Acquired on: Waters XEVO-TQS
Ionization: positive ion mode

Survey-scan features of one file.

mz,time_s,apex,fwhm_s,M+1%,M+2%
239.789,226,1.3e8,32,-,-
239.915,226,1.3e8,34,-,-
305.580,226,1.3e8,42,-,-
239.726,226,1.3e8,26,-,-
334.756,226,7.8e7,34,48,-
303.627,228,1.3e8,493,-,-
487.685,228,1.3e8,66,61,-
303.564,228,7.8e7,52,-,-
457.693,230,1.3e8,96,-,-
305.769,230,1.3e8,10,-,-
305.706,230,1.3e8,12,-,-
305.643,230,1.3e8,32,-,-
305.832,230,1.3e8,10,-,-
306.273,230,1.2e8,10,-,-
306.399,230,1.2e8,10,-,-
306.336,230,1.2e8,10,-,-
306.147,230,1.2e8,10,34,-
306.210,230,1.2e8,10,-,-
306.084,230,1.1e8,10,62,-
306.462,230,1.1e8,10,-,-
306.021,230,1.1e8,10,-,-
305.895,230,1.1e8,10,-,-
305.958,230,1.0e8,10,-,-
306.525,230,9.6e7,8,-,-
457.630,230,8.9e7,20,-,-
212.311,230,7.3e7,10,-,-
212.375,230,7.0e7,8,-,-
212.122,230,6.9e7,8,-,-
212.185,230,6.6e7,10,-,-
212.248,230,6.6e7,10,-,-
211.996,230,6.5e7,8,-,-
212.438,230,6.5e7,8,-,-
212.059,230,6.3e7,10,-,-
211.933,230,5.9e7,10,-,-
245.209,230,5.7e7,60,-,-
211.870,230,5.6e7,10,-,-
245.082,230,5.5e7,58,-,-
245.272,230,5.4e7,60,-,-
244.830,230,5.1e7,58,-,-
211.807,230,5.0e7,10,-,-
211.744,230,4.6e7,10,-,-
245.335,230,4.5e7,58,-,-
212.501,230,4.5e7,10,-,-
459.772,232,1.3e8,26,73,-
485.732,232,1.3e8,92,-,-
487.748,232,1.3e8,26,61,-
487.811,232,1.3e8,24,63,-
459.835,232,1.3e8,20,73,-
459.898,232,1.2e8,18,89,-
402.181,232,1.1e8,14,54,-
402.433,232,1.1e8,14,28,-
487.874,232,1.1e8,20,73,-
402.496,232,1.1e8,12,32,-
402.307,232,1.0e8,14,34,-
459.961,232,1.0e8,18,-,-
460.465,232,1.0e8,20,-,-
460.087,232,1.0e8,18,93,-
460.024,232,1.0e8,18,-,-
402.244,232,1.0e8,14,43,-
460.529,232,1.0e8,20,-,-
460.213,232,1.0e8,20,68,-
402.370,232,9.9e7,14,30,-
402.118,232,9.8e7,14,77,-
401.992,232,9.8e7,14,-,-
402.055,232,9.7e7,14,-,-
460.150,232,9.4e7,18,87,-
487.937,232,9.3e7,20,88,-
402.559,232,9.2e7,14,34,-
401.929,232,8.8e7,14,-,-
488.000,232,8.5e7,20,89,-
488.063,232,8.5e7,20,83,-
485.669,232,8.5e7,22,-,-
401.866,232,8.4e7,14,-,-
488.126,232,7.8e7,20,87,-
401.803,232,7.3e7,14,-,-
374.203,232,6.5e7,10,40,-
374.329,232,6.5e7,12,-,-
374.266,232,6.3e7,12,-,-
374.077,232,6.2e7,12,68,-
374.392,232,6.2e7,12,-,-
374.140,232,6.2e7,12,54,-
374.455,232,6.1e7,12,-,-
374.014,232,5.9e7,10,-,-
245.146,232,5.8e7,56,-,-
401.740,232,5.7e7,14,-,-
245.019,232,5.6e7,46,-,-
373.888,232,5.6e7,12,-,-
244.893,232,5.5e7,58,-,-
373.951,232,5.5e7,12,-,-
244.956,232,5.4e7,56,-,-
374.518,232,5.3e7,12,-,-
244.767,232,5.2e7,56,-,-
373.825,232,5.1e7,10,-,-
408.167,232,5.0e7,10,69,-
408.419,232,4.9e7,10,-,-
408.230,232,4.8e7,10,-,-
408.104,232,4.8e7,10,72,-
244.704,232,4.8e7,60,-,-
408.356,232,4.7e7,10,-,-
430.347,232,4.7e7,14,-,-
